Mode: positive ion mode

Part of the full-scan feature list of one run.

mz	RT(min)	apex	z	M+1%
126.995	4.08	4.3e3	-	-
413.783	4.08	3.4e3	-	-
846.943	4.08	4.1e3	3	82
255.010	4.09	3.3e3	-	-
846.778	4.09	3.0e3	2	109
788.614	4.09	6.6e3	1	46
236.999	4.10	6.2e3	-	-
810.594	4.12	3.4e3	-	-
296.118	4.13	9.8e3	-	-
299.110	4.14	1.0e4	-	-
273.955	4.15	3.8e3	-	-
231.910	4.17	5.9e3	-	-
375.234	4.17	6.7e3	-	-
273.951	4.19	3.8e3	-	-
412.777	4.19	2.7e3	-	-
213.146	4.20	6.1e3	-	-
177.952	4.21	4.8e3	-	-
471.182	4.21	1.2e4	1	21
357.136	4.21	4.9e3	-	-
261.110	4.22	9.1e3	-	-
788.610	4.22	5.1e3	-	-
449.201	4.22	2.6e3	-	-
226.182	4.23	5.9e3	-	-
307.180	4.24	3.8e3	-	-
218.974	4.24	3.2e3	-	-
373.216	4.24	2.8e3	-	-
236.999	4.25	5.6e3	-	-
356.075	4.26	3.3e3	-	-
314.137	4.26	3.0e3	-	-
439.160	4.27	5.1e3	-	-
470.137	4.27	4.8e3	-	-
257.979	4.27	3.7e3	-	-
836.460	4.28	5.5e3	-	-
292.073	4.28	4.9e3	-	-
836.267	4.28	4.9e3	-	-
472.130	4.28	4.6e3	-	-
697.227	4.28	4.4e3	-	-
88.021	4.28	2.6e3	-	-
836.661	4.28	5.1e3	-	-
292.076	4.28	5.0e3	-	-
697.057	4.28	3.5e3	3	99
202.216	4.29	1.3e4	-	-
290.074	4.29	1.0e4	-	-
115.959	4.30	3.4e3	-	-
273.955	4.30	3.5e3	-	-
177.955	4.31	4.4e3	-	-
163.074	4.31	3.1e3	-	-
245.135	4.32	3.0e3	-	-
126.995	4.33	4.6e3	-	-
231.907	4.34	6.8e3	-	-
255.010	4.34	3.2e3	-	-
199.183	4.35	1.5e4	-	-
262.239	4.35	1.4e4	-	-
282.903	4.35	3.3e3	-	-
282.907	4.36	3.4e3	-	-
273.951	4.36	3.4e3	-	-
782.563	4.36	2.9e3	-	-
216.950	4.38	2.6e3	-	-
432.309	4.39	4.6e3	-	-
226.215	4.39	3.7e3	-	-
245.135	4.39	5.0e3	-	-
163.075	4.40	4.2e3	-	-
323.081	4.40	2.9e3	-	-
585.269	4.40	2.9e3	-	-
237.002	4.40	5.6e3	-	-
218.974	4.40	3.4e3	-	-
246.151	4.41	9.4e3	-	-
208.943	4.42	6.6e3	-	-
210.183	4.43	4.2e3	-	-
210.186	4.43	4.9e3	-	-
279.092	4.45	8.9e3	-	-
115.962	4.45	4.1e3	-	-
282.903	4.45	3.8e3	-	-
103.956	4.45	3.0e3	-	-
160.987	4.46	8.2e3	-	-
177.949	4.49	4.6e3	-	-
90.507	4.50	3.8e3	-	-
56.967	4.50	3.2e3	-	-
255.010	4.51	3.0e3	-	-
192.138	4.51	2.8e3	-	-
241.981	4.51	1.9e4	-	-
188.919	4.51	1.1e4	-	-
100.112	4.51	5.5e3	-	-
77.038	4.51	4.0e3	-	-
259.988	4.51	3.8e3	-	-
273.954	4.51	3.7e3	-	-
278.027	4.52	3.1e3	-	-
169.976	4.52	2.7e3	-	-
229.139	4.53	3.4e3	-	-
353.143	4.53	3.4e3	-	-
181.122	4.54	4.4e3	-	-
272.936	4.54	8.3e3	-	-
257.979	4.55	3.9e3	-	-
96.961	4.55	3.2e3	-	-
90.527	4.55	3.9e3	-	-
282.907	4.55	3.6e3	-	-
557.219	4.56	6.5e3	-	-
552.267	4.56	3.0e3	-	-
231.910	4.57	6.6e3	-	-
272.933	4.58	8.5e3	-	-
218.977	4.58	3.5e3	-	-
232.207	4.58	2.8e3	-	-
171.993	4.58	2.8e3	-	-
236.999	4.59	5.9e3	-	-
219.897	4.59	3.7e3	-	-
173.929	4.59	2.9e3	-	-
603.534	4.59	3.0e3	-	-
259.094	4.59	2.9e3	-	-
265.193	4.60	3.0e3	-	-
278.030	4.60	2.7e3	-	-
287.173	4.60	1.0e4	1	18
126.991	4.60	5.1e3	-	-
249.918	4.60	2.6e3	-	-
367.136	4.62	7.4e3	1	14
282.903	4.64	3.3e3	-	-
250.177	4.65	1.9e4	1	14
257.975	4.66	3.4e3	-	-
231.907	4.66	6.7e3	-	-
229.142	4.66	3.1e3	-	-
279.092	4.67	1.1e4	1	19
301.075	4.67	5.3e3	1	23
255.010	4.67	3.4e3	-	-
218.974	4.67	3.1e3	-	-
141.958	4.68	4.6e3	-	-
204.888	4.68	2.6e3	-	-
218.977	4.69	3.1e3	-	-
271.188	4.70	1.3e4	-	-
237.002	4.70	5.4e3	-	-
229.139	4.70	3.2e3	-	-
282.903	4.71	3.8e3	-	-
279.092	4.71	8.7e3	-	-
272.936	4.72	8.6e3	-	-
223.066	4.72	3.8e3	-	-
308.125	4.74	2.9e3	-	-
255.013	4.75	3.4e3	-	-
236.999	4.76	6.2e3	-	-
278.027	4.76	3.0e3	-	-
156.041	4.76	1.0e4	-	-
147.035	4.76	5.1e3	-	-
359.290	4.78	4.7e3	-	-
206.190	4.78	3.6e3	-	-
177.950	4.78	4.2e3	-	-
257.975	4.79	3.7e3	-	-
229.139	4.79	3.3e3	-	-
239.969	4.81	7.8e3	-	-
237.002	4.81	5.3e3	-	-
115.963	4.82	4.7e3	-	-
225.911	4.82	3.3e3	-	-
218.974	4.82	3.2e3	-	-
278.027	4.82	3.2e3	-	-
272.933	4.83	8.8e3	-	-
353.152	4.83	3.5e3	-	-
412.776	4.83	2.6e3	-	-
355.263	4.83	1.1e4	1	24
353.157	4.83	4.3e3	-	-
373.270	4.83	4.2e3	-	-
301.075	4.83	3.5e3	-	-
229.142	4.84	3.7e3	-	-
603.532	4.84	3.3e3	-	-
309.132	4.86	9.7e3	-	-
231.907	4.86	6.9e3	-	-
126.990	4.86	4.9e3	-	-
256.954	4.86	3.8e3	-	-
282.903	4.86	3.8e3	-	-
343.296	4.86	3.6e3	-	-
475.238	4.86	2.8e3	-	-
365.278	4.87	4.2e3	-	-
240.232	4.87	3.5e3	-	-
218.977	4.87	3.0e3	-	-
255.157	4.87	4.6e3	-	-
255.010	4.87	3.1e3	-	-
261.110	4.87	3.0e3	-	-
350.139	4.89	4.2e3	-	-
788.615	4.90	3.4e3	-	-
256.266	4.90	3.4e3	-	-
171.138	4.90	3.8e3	-	-
236.999	4.91	5.3e3	-	-
301.282	4.91	3.3e3	-	-
272.936	4.92	8.5e3	-	-
273.955	4.92	3.2e3	-	-
318.297	4.93	3.5e3	-	-
229.142	4.93	3.6e3	-	-
158.961	4.95	1.1e4	-	-
301.080	4.95	3.3e3	-	-
344.219	4.97	4.1e3	-	-
288.291	4.98	9.1e3	1	18
245.080	4.98	7.1e3	-	-
385.305	4.98	5.9e3	1	26
149.023	4.98	3.4e3	-	-
217.104	4.99	2.9e3	-	-
301.075	5.00	3.6e3	-	-
231.907	5.01	6.8e3	-	-
257.979	5.01	3.6e3	-	-
288.254	5.01	3.2e3	-	-
188.920	5.01	1.3e4	-	-
101.950	5.01	1.0e4	-	-
280.099	5.01	7.9e3	-	-
273.955	5.01	6.5e3	-	-
100.112	5.01	6.3e3	-	-
77.037	5.01	3.3e3	-	-
239.966	5.02	9.1e3	-	-
255.945	5.02	1.5e4	-	-
272.257	5.02	1.0e4	-	-
126.991	5.02	5.2e3	-	-
140.998	5.03	9.5e3	-	-
254.246	5.03	6.3e3	-	-
282.903	5.03	4.0e3	-	-
255.013	5.03	2.9e3	-	-
260.235	5.03	4.0e3	-	-
219.899	5.04	3.3e3	-	-
231.910	5.07	5.9e3	-	-
219.896	5.08	3.5e3	-	-
443.235	5.09	4.1e3	1	37
255.010	5.09	3.1e3	-	-
535.205	5.11	1.6e4	1	22
318.105	5.11	1.0e4	1	17
536.204	5.11	3.7e3	-	-
185.115	5.12	7.5e3	-	-
218.977	5.13	2.9e3	-	-
219.896	5.13	3.5e3	-	-
218.974	5.13	3.1e3	-	-
254.249	5.14	1.9e4	1	17
214.252	5.16	1.8e4	-	-
215.259	5.16	2.7e3	-	-
255.942	5.16	1.2e4	-	-
301.076	5.16	4.3e3	-	-
327.009	5.16	4.2e3	-	-
329.003	5.16	4.0e3	-	-
352.982	5.16	2.6e3	-	-
348.989	5.17	8.1e3	-	-
350.985	5.17	7.9e3	-	-
251.000	5.17	4.1e3	-	-
154.005	5.18	3.3e3	-	-
257.979	5.18	3.2e3	-	-
790.560	5.18	2.7e3	-	-
256.299	5.19	8.0e3	1	18
419.240	5.19	4.1e3	-	-
289.104	5.19	3.7e3	-	-
282.907	5.20	3.9e3	-	-
167.552	5.20	3.6e3	-	-
288.287	5.20	4.5e3	-	-
228.267	5.21	5.1e3	-	-
301.072	5.21	3.6e3	-	-
228.270	5.21	6.5e3	-	-
112.978	5.22	1.5e4	-	-
245.917	5.22	2.6e3	-	-
344.281	5.23	1.0e4	-	-
257.975	5.25	3.3e3	-	-
218.974	5.25	2.9e3	-	-
231.907	5.26	7.1e3	-	-
177.949	5.26	3.4e3	-	-
125.085	5.26	2.8e3	-	-
839.258	5.27	1.0e4	1	22
260.238	5.27	3.2e3	-	-
844.052	5.27	3.1e3	-	-
839.459	5.28	1.3e4	1	11
839.661	5.28	1.2e4	-	-
462.340	5.28	1.0e4	1	29
839.861	5.28	8.1e3	-	-
847.250	5.28	7.4e3	-	-
847.051	5.28	7.3e3	1	18
238.216	5.28	6.9e3	-	-
840.064	5.28	5.0e3	-	-
847.445	5.28	5.0e3	-	-
839.062	5.28	4.7e3	-	-
484.322	5.28	3.8e3	-	-
846.647	5.28	3.4e3	-	-
843.856	5.28	3.3e3	-	-
847.650	5.28	3.3e3	-	-
706.044	5.28	2.9e3	3	64
241.976	5.28	2.8e3	-	-
846.852	5.28	6.3e3	-	-
282.903	5.30	4.2e3	-	-
167.548	5.31	4.4e3	-	-
257.975	5.31	3.2e3	-	-
298.273	5.32	7.6e3	1	22
126.990	5.32	4.9e3	-	-
320.256	5.32	4.1e3	-	-
399.772	5.32	3.6e3	-	-
219.899	5.33	3.0e3	-	-
413.337	5.33	2.7e3	-	-
239.966	5.33	8.7e3	-	-
324.235	5.34	1.7e4	1	20
209.190	5.34	5.5e3	1	21
282.903	5.35	3.9e3	-	-
256.954	5.35	3.6e3	-	-
219.896	5.35	3.4e3	-	-
236.999	5.36	5.0e3	-	-
453.171	5.36	4.2e3	-	-
168.028	5.36	4.1e3	-	-
219.899	5.38	3.1e3	-	-
257.979	5.39	2.9e3	-	-
282.907	5.41	4.3e3	-	-
415.211	5.41	8.6e3	1	29
514.314	5.41	3.4e3	1	38
453.167	5.42	7.5e3	1	26
278.027	5.42	2.7e3	-	-
255.010	5.42	3.0e3	-	-
218.974	5.42	2.8e3	-	-
268.264	5.43	9.8e3	-	-
346.197	5.44	1.9e4	-	-
307.131	5.44	4.6e3	1	22
362.173	5.44	2.9e3	-	-
238.112	5.45	2.1e4	2	24
159.077	5.45	6.3e3	-	-
237.002	5.45	4.6e3	-	-
521.216	5.45	3.8e3	1	32
347.205	5.45	3.4e3	-	-
325.139	5.45	5.9e3	-	-
307.127	5.45	5.1e3	1	20
482.322	5.45	3.9e3	1	26
230.122	5.46	3.2e3	-	-
288.200	5.47	8.3e3	-	-
168.026	5.47	4.2e3	-	-
370.294	5.48	1.2e4	1	21
395.325	5.48	4.0e3	-	-
226.145	5.48	2.7e3	-	-
272.936	5.49	7.8e3	-	-
293.210	5.49	1.2e4	-	-
337.233	5.49	6.2e3	-	-
468.307	5.50	6.9e3	-	-
176.557	5.50	2.8e3	-	-
282.907	5.50	3.8e3	-	-
257.979	5.50	3.1e3	-	-
457.232	5.51	4.0e3	1	32
225.090	5.51	3.5e3	-	-
88.952	5.51	1.9e4	-	-
188.919	5.51	1.4e4	-	-
280.100	5.51	9.9e3	-	-
231.908	5.51	9.8e3	-	-
273.956	5.51	9.1e3	-	-
100.113	5.51	5.3e3	-	-
77.038	5.51	5.3e3	-	-
192.938	5.51	3.1e3	-	-
204.888	5.51	2.7e3	-	-
73.532	5.52	4.8e3	-	-
169.045	5.52	3.1e3	-	-
539.211	5.52	1.3e4	1	24
279.092	5.52	9.8e3	-	-
300.288	5.52	3.8e3	1	25
301.077	5.52	3.4e3	-	-
218.151	5.53	5.2e3	-	-
215.092	5.53	5.5e3	-	-
237.002	5.54	4.9e3	-	-
531.265	5.54	3.9e3	-	-
272.200	5.55	1.4e4	1	18
256.168	5.55	3.9e3	1	24
459.378	5.55	7.5e3	1	33
790.558	5.55	2.8e3	-	-
255.010	5.56	2.8e3	-	-
165.988	5.57	3.0e3	-	-
257.975	5.57	2.9e3	-	-
370.356	5.58	3.7e3	-	-
149.081	5.58	2.7e3	-	-
455.382	5.59	9.7e3	1	29
301.075	5.59	3.9e3	-	-
125.083	5.59	3.8e3	-	-
216.951	5.59	3.0e3	-	-
412.775	5.59	2.7e3	-	-
126.994	5.60	5.2e3	-	-
236.999	5.60	5.0e3	-	-
426.260	5.60	1.2e4	-	-
401.336	5.60	5.4e3	1	25
346.309	5.60	4.0e3	-	-
382.315	5.61	1.4e4	1	23
375.212	5.61	2.9e3	-	-
790.549	5.61	2.6e3	1	50
175.133	5.62	7.4e3	-	-
321.134	5.62	3.2e3	-	-
219.899	5.62	2.9e3	-	-
103.075	5.62	2.8e3	-	-
253.633	5.62	1.6e4	2	26
282.277	5.62	7.2e3	1	24
552.266	5.62	4.5e3	1	30
125.087	5.62	3.3e3	-	-
149.058	5.62	3.2e3	-	-
104.106	5.63	1.9e4	1	5
490.285	5.63	6.3e3	1	26
552.258	5.63	4.7e3	-	-
262.637	5.63	3.4e3	-	-
282.903	5.63	3.8e3	-	-
396.309	5.63	3.3e3	-	-
295.610	5.63	2.8e3	-	-
412.781	5.64	2.7e3	-	-
263.201	5.64	1.9e4	1	17
357.277	5.64	3.6e3	-	-
239.966	5.65	8.5e3	-	-
272.933	5.65	8.1e3	-	-
257.975	5.65	3.1e3	-	-
239.962	5.65	8.0e3	-	-
126.990	5.65	4.7e3	-	-
282.907	5.66	3.9e3	-	-
452.277	5.66	3.6e3	-	-
217.104	5.66	3.2e3	-	-
350.253	5.67	5.5e3	1	24
518.322	5.67	4.1e3	1	36
389.249	5.68	2.9e3	-	-
384.297	5.68	3.5e3	-	-
257.979	5.68	3.1e3	-	-
446.311	5.68	2.8e3	-	-
